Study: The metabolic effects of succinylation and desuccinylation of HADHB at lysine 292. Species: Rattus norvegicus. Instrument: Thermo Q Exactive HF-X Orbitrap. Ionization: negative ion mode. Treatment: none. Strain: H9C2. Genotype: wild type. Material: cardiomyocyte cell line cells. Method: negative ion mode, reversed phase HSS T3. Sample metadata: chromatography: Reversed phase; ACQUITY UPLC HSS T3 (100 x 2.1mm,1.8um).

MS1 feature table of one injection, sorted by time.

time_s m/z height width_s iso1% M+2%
449 360.2676 7.8e5 4 - -
449 448.9954 7.2e5 12 - -
449 470.9335 6.0e5 12 - -
449 469.0016 4.5e5 7 - -
450 327.2536 2.5e6 11 21 -
450 271.2091 1.5e6 9 - -
450 431.0974 1.3e6 23 37 -
450 205.0725 1.2e6 8 - -
450 465.9810 8.3e5 14 - -
451 358.2424 4.7e6 5 23 -
451 381.1962 2.7e6 3 - -
451 430.0527 1.4e6 10 - -
451 341.3059 1.2e6 9 - -
451 296.2050 1.1e6 3 - -
451 363.1841 9.2e5 8 - -
451 428.0575 8.9e5 11 - -
451 377.1814 8.6e5 10 - -
451 432.0532 8.1e5 9 - -
451 496.9714 7.5e5 10 - -
451 381.1403 5.4e5 3 - -
451 434.0191 4.7e5 13 - -
451 365.1813 4.6e5 8 - -
451 313.0790 4.3e6 6 - -
451 297.0469 4.3e6 8 29 13
451 91.0207 1.3e6 7 - -
451 314.0778 1.2e6 7 - -
451 472.9278 9.7e5 20 - -
451 498.9687 8.4e5 10 - -
451 623.2501 7.9e5 4 - -
451 297.2803 6.9e5 7 - -
451 315.0754 6.8e5 7 - -
451 625.2512 5.5e5 5 - -
451 93.0002 5.5e5 14 - -
451 352.2860 4.8e5 7 - -
451 167.0365 4.6e5 7 - -
452 474.9263 1.2e6 19 - -
452 356.2851 8.1e5 4 - -
452 476.9215 6.8e5 15 - -
452 410.9969 5.6e5 7 - -
452 659.2114 5.2e5 6 - -
452 354.2652 4.8e5 7 - -
452 657.2173 4.8e5 8 - -
453 329.2508 5.3e6 4 29 -
453 403.0098 2.7e6 15 17 -
453 321.2082 2.6e6 11 19 -
453 442.9592 2.3e6 17 21 -
453 436.9718 2.1e6 17 - -
453 409.0008 2.1e6 16 - -
453 355.2843 2.0e6 5 - -
453 347.2244 1.9e6 22 27 -
453 583.4938 1.4e6 3 - -
453 425.2579 1.2e6 9 - -
453 467.9807 8.0e5 14 - -
453 376.2521 6.4e5 23 - -
453 446.3762 4.8e5 7 - -
453 430.0259 4.6e5 9 - -
454 405.0085 5.8e6 17 14 79
454 438.9685 4.5e6 18 16 96
454 420.2425 6.7e5 11 - -
454 369.0276 6.3e5 8 - -
454 409.2040 4.5e5 6 - -
454 427.0523 4.9e6 11 - -
454 431.0467 4.8e6 10 - -
454 353.1997 4.2e6 6 19 -
454 433.0461 1.6e6 10 - -
454 443.2231 1.3e6 5 26 40
454 371.0642 1.2e6 19 38 -
454 393.2138 1.0e6 9 - -
454 432.0236 7.9e5 12 - -
454 615.0967 6.0e5 9 - -
455 291.2321 2.1e6 4 - -
455 467.0054 1.9e6 12 - -
455 363.2218 1.8e6 11 - -
455 384.2584 1.2e6 5 - -
455 308.2590 6.1e5 5 - -
455 373.2412 5.1e5 32 - -
455 450.9881 4.6e5 7 - -
456 361.2421 1.4e6 20 - -
456 325.2387 8.6e5 9 - -
456 339.2515 6.4e5 14 - -
456 400.9919 5.6e5 11 - -
457 406.2749 9.4e5 4 - -
457 444.9573 8.2e5 17 - -
457 285.2428 3.4e6 8 - -
457 521.1348 6.8e5 5 - -
457 295.1741 5.2e5 8 - -
458 766.5427 1.1e6 7 - -
458 795.5220 1.0e6 6 - -
458 609.5091 9.3e5 6 - -
458 790.5347 7.9e5 3 - -
458 797.5256 6.5e5 14 - -
458 353.2687 5.7e5 15 - -
458 737.5356 4.6e5 11 - -
458 301.2371 4.6e5 7 - -
459 295.2279 6.0e6 5 20 -
459 571.4928 4.7e6 4 35 -
459 559.4903 3.7e6 5 34 -
459 557.4779 1.7e6 5 32 -
459 700.5318 1.3e6 21 - -
459 371.2806 9.0e5 25 - -
459 251.2370 5.9e5 4 - -
460 776.5525 1.3e6 24 - -
460 344.2431 1.1e6 9 28 -
460 335.2259 7.9e5 14 - -
460 447.3348 5.2e5 20 - -
460 313.2756 6.3e6 4 21 -
460 354.2999 1.3e6 4 - -
460 333.2285 9.4e5 5 - -
460 537.4862 7.0e5 10 - -
460 392.1927 6.8e5 10 - -
460 452.9847 6.0e5 26 - -
461 323.2581 4.2e6 5 23 -
461 279.2688 2.2e6 4 - -
461 356.2271 1.6e6 8 - -
461 391.2332 5.4e5 16 - -
462 221.1020 3.2e6 4 14 -
462 303.2317 2.6e6 5 - -
462 523.0721 9.5e5 11 49 -
462 283.2267 5.3e5 5 - -
463 299.2578 4.7e6 5 19 -
463 521.0832 1.7e6 4 50 -
463 130.0400 1.5e6 3 - -
463 399.2681 1.4e6 5 - -
463 419.0209 8.4e5 8 - -
463 557.0613 7.3e5 4 - -
463 411.1519 7.0e5 4 - -
463 330.2275 5.1e5 21 - -
463 559.0568 4.8e5 5 - -
463 305.2484 3.6e6 4 20 -
463 379.1987 2.0e6 11 24 16
463 375.1843 1.9e6 4 28 -
463 445.0633 6.6e5 7 - -
463 397.3309 6.0e5 8 - -
463 543.4075 5.5e5 15 - -
464 341.2696 3.7e6 6 21 -
464 384.3114 2.8e6 5 22 -
464 339.3250 2.7e6 7 20 -
464 310.2208 2.3e6 4 28 -
464 415.3062 1.3e6 5 29 -
464 372.2556 6.9e5 5 - -
464 375.2571 6.7e5 23 - -
464 421.0192 6.2e5 14 - -
465 329.2305 2.0e6 17 - -
465 353.3049 1.1e6 17 33 -
465 477.0276 5.6e5 18 - -
465 107.0241 5.2e5 6 - -
466 145.0505 3.4e6 3 - -
466 83.0240 2.9e6 11 - -
466 131.0352 2.5e6 4 - -
466 130.0401 2.1e6 3 - -
466 157.0511 1.7e6 3 - -
466 133.0507 1.6e6 3 - -
466 172.0619 1.4e6 4 - -
466 118.0397 1.3e6 3 - -
466 132.0555 1.3e6 4 - -
466 120.0556 1.3e6 3 - -
466 147.0667 1.2e6 6 - -
466 171.0666 1.1e6 4 - -
466 186.0773 1.1e6 8 - -
466 443.0644 1.0e6 13 - -
466 159.0665 8.1e5 5 - -
466 205.0728 8.0e5 10 - -
466 92.0242 7.1e5 8 - -
466 109.0395 7.1e5 5 - -
466 402.2995 6.5e5 4 43 -
466 163.0616 6.3e5 3 - -
466 124.0506 6.2e5 11 - -
466 134.0348 6.0e5 3 - -
466 441.0683 5.2e5 13 - -
467 365.3415 2.1e6 9 28 -
467 250.1441 6.2e5 13 - -
467 149.0089 3.9e6 6 - -
467 335.1535 3.7e6 5 31 10
467 307.1209 3.4e6 5 22 12
467 387.1618 2.7e6 5 29 47
467 368.2797 8.1e5 6 - -
467 87.7951 4.5e5 4 - -
468 91.0207 6.2e6 4 - -
468 314.0778 5.3e6 4 - -
468 297.0470 3.9e6 5 - -
468 571.1116 3.1e6 4 43 70
468 315.0742 3.0e6 4 18 -
468 93.0000 2.3e6 4 - -
468 719.1470 1.8e6 5 53 68
468 166.0390 1.6e6 6 - -
468 167.0369 1.4e6 6 - -
468 711.2887 1.1e6 3 - -
468 391.2713 1.1e6 28 - -
468 298.0468 9.6e5 5 - -
468 581.1016 5.8e5 11 - -
469 341.3074 1.1e6 5 - -
469 225.0615 8.8e5 8 - -
469 299.0435 5.6e5 6 - -
469 433.0387 4.9e5 11 - -
470 171.0666 1.1e6 3 - -
470 581.0490 5.3e5 12 - -
470 313.2383 2.2e6 5 - -
470 340.2858 2.1e6 6 - -
470 368.3164 1.3e6 4 - -
470 322.2742 1.2e6 5 24 -
470 381.3362 9.1e5 4 - -
470 141.0162 5.0e5 14 - -
471 355.2842 3.1e6 4 - -
471 331.2648 1.6e6 5 - -
471 242.1761 1.3e6 5 - -
471 293.2478 9.6e5 9 - -
471 157.1222 7.1e5 4 - -
471 233.1540 5.9e5 12 - -
472 285.2250 5.1e5 5 - -
473 303.2317 4.3e6 5 - -
473 313.2751 3.1e6 7 21 -
473 411.1498 2.1e6 3 - -
474 269.2113 1.5e6 18 - -
474 354.2668 1.2e6 5 - -
474 422.2236 1.1e6 8 - -
474 518.3868 9.0e5 21 - -
474 329.2680 6.3e5 6 - -
474 401.2718 6.1e5 18 - -
475 390.2678 5.2e6 30 - -
475 145.0504 4.9e6 3 - -
475 323.2579 2.5e6 5 22 -
475 309.2431 2.5e6 5 26 -
475 406.2438 1.4e6 10 - -
475 255.1921 1.3e6 6 - -
475 448.2737 1.3e6 8 33 -
475 163.0614 1.1e6 15 - -
475 381.2299 1.0e6 7 - -
475 354.2454 6.0e5 11 - -
475 362.2824 5.0e5 5 - -
476 339.2887 6.6e6 5 24 -
476 315.2542 3.1e6 6 18 -
476 291.2103 2.5e6 5 - -
476 369.3023 2.4e6 5 24 -
476 355.1574 2.3e6 4 - -
476 337.3112 2.2e6 5 31 -
476 474.3605 2.1e6 45 38 -
476 279.2689 9.8e5 4 - -
476 472.3464 8.6e5 40 - -
476 510.2914 8.2e5 8 - -
476 822.5314 7.7e5 33 - -
476 466.3145 6.5e5 4 - -
476 397.3309 6.1e5 12 - -
476 416.2841 6.0e5 12 - -
476 770.4998 4.9e5 6 - -
476 865.4998 4.7e5 8 - -
476 774.5350 3.5e6 18 - -
476 771.5120 2.4e6 15 - -
476 337.2751 2.4e6 7 35 -
476 446.3310 2.4e6 30 - -
476 721.1289 1.6e6 8 - -
476 327.2889 1.0e6 4 - -
476 583.0391 9.2e5 18 - -
476 293.2069 8.8e5 4 - -
476 792.7480 8.1e5 4 - -
476 293.2849 7.3e5 6 - -
476 268.2273 7.1e5 4 - -
476 351.2893 6.5e5 13 - -
476 798.5302 4.7e5 9 - -
477 166.0174 1.7e6 55 - -
477 569.5126 1.6e6 3 - -
477 354.3010 1.4e6 5 - -
477 304.2350 1.0e6 10 - -
477 367.3211 7.9e5 15 - -
477 573.4853 6.8e5 11 - -
477 738.5042 6.4e5 5 - -
477 299.0438 4.6e5 13 - -
478 349.2472 1.8e6 5 - -
478 615.1046 5.7e5 4 - -
478 367.2838 4.5e5 18 - -
479 241.0553 1.6e6 8 - -
479 373.2957 1.5e6 4 - -
479 341.3047 1.1e6 4 - -
479 225.0073 8.9e5 14 - -
479 283.1108 8.0e5 21 - -
479 463.2816 6.9e5 12 - -
479 369.3359 5.2e5 9 - -
479 355.2838 5.4e6 5 25 -
479 149.0085 3.1e6 8 - -
479 240.0595 3.0e6 8 - -
479 572.4806 1.4e6 11 - -
479 793.1680 1.1e6 7 71 95
479 722.1275 9.2e5 7 - -
479 363.1845 8.9e5 5 - -
479 298.0472 7.2e5 8 - -
479 225.0609 5.3e5 9 - -
479 413.2844 4.9e5 5 - -
479 144.9905 4.9e5 8 - -
480 373.0436 2.9e6 11 34 -
480 89.0233 2.6e6 5 - -
480 317.2253 2.0e6 5 24 35
480 371.0642 1.8e6 5 26 -
480 723.1282 1.1e6 8 - -
480 447.0623 8.6e5 21 - -
480 167.0368 8.5e5 10 - -
480 300.0262 8.0e5 9 - -
480 167.0194 4.5e5 6 - -
481 105.0182 4.8e5 14 - -
482 351.1843 5.1e6 5 31 14
482 327.2536 4.1e6 5 18 -
482 183.0040 8.4e5 10 - -
482 599.0713 7.6e5 46 54 -
482 307.1219 7.3e5 5 - -
482 349.2405 6.5e5 12 - -
483 83.0241 6.4e6 2 - -
483 131.0351 3.0e6 4 - -
483 386.2723 2.0e6 6 23 -
483 92.0242 1.6e6 5 - -
483 87.0077 1.5e6 11 - -
483 120.0556 1.5e6 5 - -
483 130.0400 1.4e6 5 - -
483 157.0511 1.4e6 4 - -
483 133.0507 1.3e6 5 - -
483 121.0506 1.2e6 16 - -
483 147.0665 1.1e6 6 - -
483 205.0728 9.1e5 11 - -
483 129.0547 8.5e5 9 - -
483 91.0291 7.4e5 5 - -
483 375.2641 7.3e5 4 - -
483 515.3781 6.9e5 7 - -
483 615.0964 6.6e5 7 - -
483 448.3777 6.6e5 6 - -
483 173.0818 4.8e5 10 - -
483 115.0390 4.7e5 10 - -
483 89.0235 3.9e6 6 - -
483 399.3105 9.0e5 5 - -
483 301.2376 8.3e5 7 - -
483 595.5308 5.9e5 8 - -
484 286.2202 3.5e6 5 17 -
484 182.9880 1.7e6 12 - -
484 255.1924 5.5e5 9 - -
484 431.0335 4.8e5 13 - -
484 316.2579 4.6e5 10 - -
484 490.3591 4.5e5 4 - -
484 409.4049 4.5e5 5 - -
485 383.3144 1.1e6 5 - -
485 436.2014 7.6e5 5 - -
485 134.0464 5.3e5 14 - -
486 613.5432 4.3e6 3 42 -
486 639.5571 1.7e6 4 38 -
486 145.0509 6.2e6 3 - -
486 131.0351 5.3e6 3 4 -
486 83.0240 5.1e6 3 - -
486 119.0336 4.1e6 3 - -
486 84.0080 3.5e6 3 - -
486 90.0085 2.6e6 3 - -
486 307.2644 2.5e6 5 23 -
486 130.0400 2.3e6 2 - -
486 157.0511 1.8e6 2 - -
486 92.0242 1.8e6 3 - -
486 172.0618 1.6e6 3 - -
486 118.0396 1.4e6 3 - -
486 132.0554 1.2e6 5 - -
486 134.0348 1.2e6 3 - -
486 186.0773 1.2e6 11 - -
486 108.0191 9.9e5 5 - -
486 109.0396 9.3e5 3 - -
486 135.0298 8.8e5 3 - -
486 122.0347 8.5e5 3 - -
486 94.0036 7.6e5 8 - -
486 124.0505 7.3e5 8 - -
486 184.0622 6.9e5 5 - -
486 171.1384 6.5e5 3 - -
486 155.0350 5.7e5 5 - -
486 101.0232 5.7e5 9 - -
486 112.0505 5.4e5 8 - -
486 353.2687 5.2e5 6 - -
486 148.0509 5.1e5 11 - -
487 420.2233 9.9e5 13 - -
487 213.0890 6.1e5 11 - -
487 544.4495 4.7e5 6 - -
489 795.5214 1.5e6 8 - -
489 119.0337 3.5e6 3 - -
489 464.3133 1.7e6 17 - -
489 841.5050 6.7e5 18 - -
489 770.4999 4.6e5 21 - -
490 774.5452 4.0e6 6 - -
490 883.5300 5.8e5 8 - -
490 867.5130 5.0e5 15 - -
491 771.5227 2.6e6 8 - -
491 743.4838 5.3e5 27 67 -
491 698.5139 4.8e5 22 60 -
492 843.5137 5.5e5 10 39 -
492 734.5133 5.4e5 17 - -
493 774.5347 4.1e6 6 - -
493 378.2227 6.6e5 7 - -
493 799.5489 4.7e5 12 - -
493 795.5111 1.7e6 34 - -
493 766.5430 1.7e6 12 - -
493 797.5272 1.0e6 25 - -
493 778.5681 5.5e5 18 - -
493 740.5232 5.5e5 12 40 -
493 788.5236 5.0e5 21 56 -
494 323.2580 6.1e6 5 25 -
494 595.1566 7.4e5 3 63 -
494 716.5247 7.4e5 20 - -
494 765.5291 5.7e5 12 - -
494 279.2691 5.4e5 5 - -
494 762.5149 5.4e5 9 63 -
494 601.5196 5.1e5 7 - -
495 613.5433 1.2e6 5 - -
